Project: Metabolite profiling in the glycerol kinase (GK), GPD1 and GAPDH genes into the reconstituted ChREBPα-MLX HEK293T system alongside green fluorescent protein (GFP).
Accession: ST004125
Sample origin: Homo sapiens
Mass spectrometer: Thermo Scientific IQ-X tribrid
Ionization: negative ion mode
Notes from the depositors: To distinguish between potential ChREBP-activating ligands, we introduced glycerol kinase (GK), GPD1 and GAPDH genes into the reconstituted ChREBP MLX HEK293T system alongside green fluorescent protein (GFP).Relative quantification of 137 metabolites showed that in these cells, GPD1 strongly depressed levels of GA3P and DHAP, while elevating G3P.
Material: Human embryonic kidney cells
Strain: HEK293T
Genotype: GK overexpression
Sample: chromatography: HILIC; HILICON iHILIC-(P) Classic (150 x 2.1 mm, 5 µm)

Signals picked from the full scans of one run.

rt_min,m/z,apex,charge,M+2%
6.75,429.142,1.6e4,-,-
6.75,247.040,1.4e4,-,-
6.75,289.104,1.3e4,-,-
6.75,100.986,1.3e4,-,-
6.77,175.061,1.7e5,1,-
6.77,173.093,1.7e5,-,-
6.77,267.065,1.2e5,1,-
6.77,208.934,6.0e4,-,-
6.77,166.054,5.6e4,-,-
6.77,172.958,3.5e4,-,-
6.77,327.086,2.9e4,-,-
6.77,210.931,2.6e4,-,-
6.77,259.093,2.5e4,-,-
6.77,194.906,2.3e4,-,-
6.77,291.066,1.7e4,-,-
6.80,161.045,1.6e5,1,-
6.80,281.081,5.4e4,1,-
6.80,223.025,3.9e4,-,-
6.80,194.046,3.5e4,-,-
6.80,117.056,2.8e4,-,-
6.80,318.042,2.8e4,-,-
6.80,205.035,2.3e4,-,-
6.80,330.061,2.1e4,-,-
6.80,193.035,1.8e4,-,-
6.80,862.368,1.3e4,-,-
6.82,231.098,2.1e5,1,-
6.82,399.095,1.1e5,-,-
6.82,275.088,9.3e4,-,-
6.82,203.056,8.7e4,-,-
6.82,275.054,5.9e4,-,-
6.82,115.040,5.9e4,-,-
6.82,264.054,5.7e4,-,-
6.82,486.109,5.6e4,-,-
6.82,206.049,4.3e4,-,-
6.82,162.023,3.6e4,-,-
6.82,162.839,3.4e4,-,-
6.82,229.083,3.4e4,-,-
6.82,398.098,2.8e4,-,-
6.82,299.025,2.8e4,-,-
6.82,377.002,2.3e4,-,-
6.82,170.833,2.3e4,-,-
6.82,199.805,2.2e4,-,-
6.82,170.997,2.2e4,-,-
6.82,277.051,2.2e4,-,-
6.82,214.072,2.0e4,-,-
6.82,168.836,1.4e4,-,-
6.82,174.077,1.2e4,-,-
6.85,382.104,1.4e5,-,-
6.85,369.121,5.0e4,1,-
6.85,443.121,4.5e4,-,-
6.85,470.114,3.0e4,-,-
6.85,187.072,1.9e4,-,-
6.85,292.104,1.6e4,-,-
6.85,253.056,1.5e4,-,-
6.85,278.981,1.3e4,-,-
6.85,115.051,1.3e4,-,-
6.87,113.024,1.3e5,1,-
6.87,407.080,9.2e4,-,-
6.87,245.078,3.9e4,-,-
6.87,258.062,2.7e4,-,-
6.90,572.079,4.3e4,1,-
6.90,164.000,1.8e4,-,-
6.90,179.974,1.4e4,-,-
6.92,125.007,1.6e5,-,-
6.92,271.004,9.4e4,-,-
6.92,87.009,7.7e4,-,-
6.92,537.007,4.5e4,-,-
6.92,81.953,3.4e4,-,-
6.92,999.109,3.4e4,-,-
6.92,521.033,2.6e4,-,-
6.92,196.028,2.0e4,-,-
6.92,124.373,1.8e4,-,-
6.92,263.070,1.6e4,-,-
6.92,123.642,1.6e4,-,-
6.92,111.947,1.5e4,-,-
6.92,628.059,1.5e4,-,-
6.92,351.099,1.3e4,-,-
6.95,286.978,1.1e5,1,12
6.95,307.060,9.5e4,1,-
6.95,241.012,4.9e4,-,-
6.95,304.070,4.2e4,-,-
6.95,364.092,3.7e4,-,-
6.95,503.112,2.9e4,1,-
6.95,418.096,2.0e4,-,-
6.95,374.037,2.0e4,-,-
6.95,335.095,2.0e4,-,-
6.95,662.021,1.9e4,-,-
6.95,503.044,1.7e4,-,-
6.95,787.036,1.6e4,-,-
6.97,125.004,7.6e4,-,-
6.97,378.097,6.7e4,-,-
7.00,306.100,2.0e5,1,-
7.00,72.009,1.3e5,-,-
7.00,245.095,9.6e4,-,-
7.00,305.104,4.6e4,-,-
7.00,324.087,2.5e4,-,-
7.00,244.099,2.1e4,-,-
7.00,366.121,1.3e4,-,-
7.00,216.068,1.2e4,-,-
7.00,236.060,1.2e4,-,-
7.02,267.065,1.2e5,1,-
7.02,399.095,1.0e5,-,-
7.02,129.019,8.8e4,-,-
7.02,321.098,5.7e4,-,-
7.02,299.024,3.8e4,-,-
7.02,188.056,2.8e4,-,-
7.02,443.121,2.7e4,-,-
7.02,250.039,2.6e4,-,-
7.02,156.007,1.5e4,-,-
7.05,382.104,1.9e5,-,-
7.05,413.110,8.2e4,-,-
7.05,159.030,7.3e4,-,-
7.05,508.128,4.5e4,1,-
7.05,160.061,3.5e4,-,-
7.05,328.125,3.2e4,-,-
7.05,297.076,3.1e4,-,-
7.05,431.091,3.0e4,-,-
7.05,99.009,2.6e4,-,-
7.05,234.044,2.2e4,-,-
7.05,247.093,2.1e4,-,-
7.05,336.110,2.0e4,-,-
7.05,281.021,2.0e4,-,-
7.07,383.114,1.0e5,1,19
7.07,250.093,8.0e4,-,-
7.07,427.126,5.3e4,1,-
7.07,145.014,4.3e4,-,-
7.07,263.016,4.0e4,-,-
7.07,287.037,3.8e4,-,-
7.07,209.066,3.6e4,-,-
7.07,194.049,3.6e4,-,-
7.07,202.035,2.9e4,-,-
7.07,280.103,2.6e4,-,-
7.07,189.077,1.9e4,-,-
7.07,153.067,1.7e4,-,-
7.07,334.081,1.5e4,-,-
7.07,279.065,1.4e4,-,-
7.07,219.027,1.4e4,-,-
7.07,186.088,1.4e4,-,-
7.07,426.130,1.3e4,-,-
7.07,359.120,1.3e4,-,-
7.07,187.108,1.2e4,-,-
7.10,220.028,1.6e5,-,-
7.10,397.116,1.6e5,1,-
7.10,202.018,1.2e5,-,-
7.10,119.035,5.9e4,-,-
7.10,243.027,5.9e4,-,-
7.10,120.012,5.5e4,-,-
7.10,188.067,5.2e4,-,-
7.10,204.033,5.1e4,-,-
7.10,396.119,4.6e4,-,-
7.10,186.041,3.9e4,-,-
7.10,86.025,3.6e4,-,-
7.10,217.048,3.3e4,-,-
7.10,218.067,3.0e4,-,-
7.10,232.082,2.7e4,-,-
7.10,316.115,2.7e4,-,-
7.10,185.057,2.3e4,-,-
7.10,193.035,2.3e4,-,-
7.10,300.119,1.8e4,-,-
7.10,344.146,1.6e4,-,-
7.10,334.071,1.2e4,-,-
7.10,191.050,1.2e4,-,-
7.12,376.136,3.2e4,-,-
7.12,211.082,1.4e4,-,-
7.12,341.219,1.2e4,-,-
7.15,175.061,6.6e4,-,-
7.15,166.054,4.9e4,-,-
7.15,283.030,3.3e4,-,-
7.15,361.007,2.4e4,-,-
7.15,185.039,2.1e4,-,-
7.15,197.808,2.1e4,-,-
7.15,141.049,1.9e4,-,-
7.15,436.112,1.8e4,-,-
7.15,293.010,1.7e4,-,-
7.15,399.131,1.6e4,-,-
7.17,237.055,1.3e5,1,-
7.17,267.072,1.2e5,1,-
7.17,547.168,5.8e4,1,-
7.17,305.064,5.5e4,-,-
7.17,347.075,5.3e4,-,-
7.17,311.099,4.2e4,-,-
7.17,808.118,3.5e4,1,-
7.17,181.014,3.3e4,-,-
7.17,215.045,2.6e4,-,-
7.17,229.029,2.6e4,-,-
7.17,305.099,2.4e4,-,-
7.17,263.070,2.1e4,-,-
7.17,228.064,2.1e4,-,-
7.17,349.072,1.9e4,-,-
7.17,116.900,1.7e4,-,-
7.17,546.172,1.7e4,-,-
7.17,189.088,1.5e4,-,-
7.17,499.147,1.4e4,-,-
7.17,404.057,1.2e4,-,-
7.20,366.109,1.7e5,-,-
7.20,432.129,9.8e4,1,-
7.20,202.072,9.7e4,1,-
7.20,217.083,9.6e4,1,-
7.20,259.057,9.5e4,-,-
7.20,495.164,8.5e4,1,-
